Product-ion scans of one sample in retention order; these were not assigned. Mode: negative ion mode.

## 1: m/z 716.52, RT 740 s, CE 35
213.43 (2), 252.30 (2), 252.79 (8), 254.58 (52), 255.48 (3), 280.64 (100), 282.83 (2), 451.66 (9), 477.72 (5), 716.22 (25)

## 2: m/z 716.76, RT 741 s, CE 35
195.43 (8), 252.60 (11), 254.43 (66), 280.66 (100), 433.65 (5), 451.67 (17)

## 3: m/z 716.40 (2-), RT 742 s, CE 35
252.14 (1), 252.63 (11), 254.66 (63), 280.49 (100), 282.63 (16), 433.68 (7), 451.64 (26), 459.77 (4), 479.76 (3), 678.73 (2), 716.18 (35)

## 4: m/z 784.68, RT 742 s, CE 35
520.53 (100), 622.47 (100)

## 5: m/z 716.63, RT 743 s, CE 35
252.51 (11), 254.65 (69), 280.57 (100), 282.59 (9), 433.49 (2), 451.65 (5), 459.84 (3), 477.66 (12), 716.31 (21)

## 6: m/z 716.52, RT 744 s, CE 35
252.97 (32), 254.62 (41), 280.62 (100)

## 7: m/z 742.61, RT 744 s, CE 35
280.64 (100), 281.92 (1)

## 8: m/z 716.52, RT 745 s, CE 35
280.54 (100), 386.68 (11), 387.32 (5), 591.15 (3)

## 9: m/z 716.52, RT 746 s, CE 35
252.71 (6), 254.63 (100), 280.40 (35), 280.80 (91), 386.74 (16), 387.84 (4)

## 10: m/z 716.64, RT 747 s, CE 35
252.70 (18), 254.52 (54), 255.44 (3), 280.58 (100), 281.30 (4), 451.84 (16), 477.89 (5)

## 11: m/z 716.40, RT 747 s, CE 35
252.65 (10), 254.49 (73), 280.63 (100), 282.26 (2), 451.65 (17), 459.74 (8), 479.84 (3), 716.16 (39)

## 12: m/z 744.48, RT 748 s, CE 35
280.64 (60), 281.58 (100), 428.39 (6), 478.86 (4), 744.21 (32)

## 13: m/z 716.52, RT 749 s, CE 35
139.17 (2), 244.74 (2), 252.46 (10), 254.52 (64), 255.42 (2), 280.65 (100), 282.86 (13), 386.65 (10), 387.27 (2), 472.47 (5), 716.34 (8)

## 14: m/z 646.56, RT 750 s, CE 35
346.82 (9), 348.76 (8), 363.83 (11), 364.83 (64), 365.92 (27), 366.88 (24), 389.79 (100), 391.82 (43), 405.72 (26), 407.76 (9), 598.13 (10), 614.17 (18), 616.18 (68), 646.17 (86)

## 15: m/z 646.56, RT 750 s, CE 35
346.84 (14), 348.79 (21), 363.77 (19), 364.73 (49), 365.82 (28), 366.76 (31), 389.81 (100), 391.79 (93), 405.83 (15), 407.85 (15), 598.11 (23), 614.15 (27), 616.15 (75), 646.27 (99)

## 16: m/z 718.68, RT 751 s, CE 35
252.48 (27), 254.56 (100), 256.44 (70), 280.64 (59), 281.71 (100), 282.69 (79), 382.81 (38), 452.66 (20), 474.51 (27), 478.44 (21), 479.76 (21), 514.41 (27), 659.01 (36), 672.24 (39)

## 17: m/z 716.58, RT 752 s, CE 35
252.59 (8), 253.30 (3), 254.73 (59), 280.65 (100), 282.49 (5), 433.80 (2), 451.62 (14), 477.68 (7), 479.65 (1), 716.29 (32)

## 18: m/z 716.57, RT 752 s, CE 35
252.41 (9), 252.88 (8), 254.54 (100), 280.57 (87), 451.73 (22), 477.75 (7)

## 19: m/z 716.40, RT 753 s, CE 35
252.93 (3), 254.80 (54), 280.86 (100), 281.60 (5), 282.54 (24), 322.34 (4), 330.57 (3), 370.49 (6), 379.23 (3), 386.77 (8), 387.58 (17), 418.46 (4)

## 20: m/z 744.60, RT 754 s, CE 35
280.54 (100), 281.39 (33), 282.91 (49), 308.88 (25), 479.92 (6), 744.40 (30)

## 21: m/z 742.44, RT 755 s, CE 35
280.67 (100), 281.47 (2), 500.46 (1)

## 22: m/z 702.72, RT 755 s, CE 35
254.66 (100), 255.61 (27), 280.52 (34), 281.58 (51), 282.60 (16), 376.53 (14), 402.66 (26), 417.74 (11), 418.47 (16), 436.66 (46), 437.62 (29), 445.73 (18), 462.52 (14), 463.73 (61)

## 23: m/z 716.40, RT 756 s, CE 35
195.48 (7), 252.50 (27), 254.58 (73), 280.59 (100), 281.32 (7), 386.71 (3), 388.05 (10), 425.58 (1), 451.77 (16), 477.70 (16), 479.71 (2), 716.21 (47)

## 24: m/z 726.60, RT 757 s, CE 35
264.50 (1), 280.53 (61), 281.81 (3), 400.62 (8), 443.70 (43), 461.75 (100), 726.28 (30)

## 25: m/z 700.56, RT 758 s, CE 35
195.55 (2), 252.57 (8), 254.51 (19), 280.61 (100), 374.53 (3), 417.73 (5), 435.64 (50), 443.65 (2), 461.78 (15), 554.42 (2), 700.19 (11)

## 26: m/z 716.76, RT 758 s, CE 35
254.50 (41), 280.71 (100), 370.78 (29), 386.35 (24), 387.78 (63), 700.02 (5)

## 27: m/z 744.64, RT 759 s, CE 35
254.58 (7), 280.56 (100), 281.65 (19), 282.65 (53), 306.90 (1), 308.67 (4), 405.89 (2), 412.49 (2), 440.48 (2), 450.49 (2), 460.00 (2), 478.78 (4), 479.75 (42), 744.29 (25)

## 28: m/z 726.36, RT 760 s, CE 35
280.62 (65), 281.40 (2), 305.76 (3), 306.49 (6), 400.73 (14), 443.75 (31), 461.65 (100), 726.18 (20)

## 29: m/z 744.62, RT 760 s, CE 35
280.61 (100), 281.31 (2), 282.75 (34), 308.77 (11), 342.30 (2), 465.33 (2)

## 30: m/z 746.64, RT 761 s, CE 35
280.71 (43), 282.63 (100), 435.78 (76), 462.38 (29), 462.89 (33), 468.38 (19), 479.82 (10), 481.80 (43), 482.62 (24), 500.60 (67), 507.09 (14)

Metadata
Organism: Mus musculus
MS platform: ABI Sciex 5500 QTrap
Study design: Lipidomics of mouse embryonic lenses at E18.5 comparing Gpx4 knockout with wild type to test how GPX4 loss affects phospholipids and oxidized phospholipids. Four pooled lens samples per genotype were each acquired with three scan types.
This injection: method: EMS with IDA, negative mode, C18; material: embryonic eye lens; genotype: Gpx4 knockout; time: embryonic day 18.5; chromatography: Reversed phase; Thermo Accucore C18 (100 x 4.6mm, 2um)
Project: Deficiency in glutathione peroxidase 4 (GPX4) results in abnormal lens development and newborn cataract
